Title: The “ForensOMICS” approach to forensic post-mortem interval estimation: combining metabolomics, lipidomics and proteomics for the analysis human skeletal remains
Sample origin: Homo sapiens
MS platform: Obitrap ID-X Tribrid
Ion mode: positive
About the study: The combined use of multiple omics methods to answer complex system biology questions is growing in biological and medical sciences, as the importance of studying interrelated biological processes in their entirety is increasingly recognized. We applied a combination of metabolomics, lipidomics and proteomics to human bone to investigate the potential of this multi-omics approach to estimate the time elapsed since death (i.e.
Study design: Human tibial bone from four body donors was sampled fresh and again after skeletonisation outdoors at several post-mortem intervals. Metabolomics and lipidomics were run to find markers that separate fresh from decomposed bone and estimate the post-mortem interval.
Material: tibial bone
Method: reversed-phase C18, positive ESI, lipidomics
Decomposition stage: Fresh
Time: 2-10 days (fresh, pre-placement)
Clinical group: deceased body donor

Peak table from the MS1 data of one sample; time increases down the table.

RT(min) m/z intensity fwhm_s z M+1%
9.19 432.282 5.2e5 9 - -
9.19 1097.799 4.9e5 2 - -
9.19 865.734 4.4e5 11 - -
9.19 576.413 4.1e5 6 - -
9.19 702.501 3.8e5 8 - -
9.19 773.624 3.8e5 12 - -
9.20 820.668 9.7e5 5 - -
9.20 698.256 7.0e5 4 - -
9.20 990.841 4.6e5 7 - -
9.21 816.705 2.6e6 5 1 25
9.21 698.610 1.3e6 4 1 43
9.21 845.649 6.0e5 4 - -
9.21 1022.823 4.7e5 19 - -
9.22 997.790 7.8e5 32 - -
9.22 873.682 3.8e5 6 - -
9.23 726.638 1.2e6 4 1 54
9.23 969.815 1.0e6 19 - -
9.23 933.717 1.0e6 9 - -
9.23 1014.798 9.2e5 26 - -
9.23 917.726 6.1e5 17 - -
9.23 1050.856 4.1e5 10 - -
9.23 1002.762 4.0e5 2 - -
9.23 977.747 3.7e5 25 - -
9.24 804.673 2.5e6 22 1 73
9.24 895.744 1.5e6 17 - -
9.24 776.642 1.4e6 5 1 57
9.24 665.593 1.1e6 6 - -
9.24 637.626 7.2e5 6 - -
9.24 863.718 7.1e5 12 - -
9.24 1024.827 6.4e5 11 - -
9.24 621.772 4.2e5 7 - -
9.24 786.673 4.1e5 4 - -
9.24 932.704 4.1e5 17 - -
9.27 896.755 2.9e6 17 1 61
9.27 664.589 2.5e6 6 - -
9.27 827.703 2.0e6 6 1 52
9.27 834.683 1.7e6 15 - -
9.27 802.657 1.7e6 4 1 49
9.27 998.803 1.7e6 23 1 70
9.27 862.715 1.3e6 15 - -
9.27 931.700 6.7e5 9 - -
9.27 943.725 6.1e5 13 - -
9.27 1015.802 6.0e5 34 - -
9.27 1017.855 5.9e5 9 - -
9.27 1026.835 5.5e5 9 - -
9.27 534.054 5.4e5 24 - -
9.27 899.697 4.9e5 23 - -
9.27 682.684 4.6e5 3 - -
9.27 927.803 4.5e5 7 - -
9.27 580.431 3.9e5 5 - -
9.27 757.597 3.8e5 9 - -
9.27 638.627 3.7e5 3 - -
9.27 1033.849 3.6e5 10 - -
9.28 578.588 1.3e6 5 1 55
9.28 1000.818 1.2e6 45 - -
9.28 980.842 7.1e5 4 - -
9.28 890.746 6.2e5 15 - -
9.28 592.755 4.9e5 8 - -
9.28 483.378 4.6e5 20 - -
9.28 378.360 4.0e5 24 - -
9.28 996.842 3.9e5 5 - -
9.29 512.448 6.1e5 5 - -
9.30 563.070 5.5e5 10 - -
9.31 576.573 2.0e6 5 1 44
9.31 754.620 7.2e5 4 1 60
9.31 1016.853 6.0e5 14 - -
9.32 901.732 2.7e6 16 - -
9.32 1016.811 7.8e5 32 - -
9.32 1001.822 7.5e5 40 - -
9.32 607.096 5.8e5 11 - -
9.32 993.750 5.6e5 9 - -
9.32 616.565 4.7e5 5 - -
9.32 760.543 4.4e5 9 - -
9.33 894.740 2.5e6 16 - -
9.33 992.812 2.1e6 12 1 60
9.33 833.708 1.5e6 24 - -
9.33 935.811 1.2e6 11 - -
9.33 668.597 9.8e5 5 1 46
9.33 1136.805 7.8e5 4 1 58
9.33 823.677 7.5e5 8 - -
9.33 691.673 6.0e5 4 1 58
9.33 905.691 5.5e5 22 - -
9.33 861.668 4.3e5 6 - -
9.33 1141.824 3.9e5 12 - -
9.33 843.692 3.8e5 6 - -
9.34 858.719 2.9e6 11 1 59
9.34 770.651 4.6e5 5 1 47
9.34 1114.356 4.3e5 4 1 102
9.35 829.656 4.3e5 10 - -
9.36 497.426 3.8e5 20 - -
9.37 602.589 2.0e6 5 1 42
9.37 856.705 1.4e6 11 1 61
9.37 943.743 6.2e5 5 - -
9.39 884.735 2.6e6 13 1 62
9.39 642.581 5.1e5 4 - -
9.39 824.699 2.8e6 12 1 56
9.39 816.641 5.8e5 16 - -
9.39 754.620 3.9e5 4 1 69
9.39 745.595 3.9e5 11 1 60
9.40 769.674 2.0e6 10 1 25
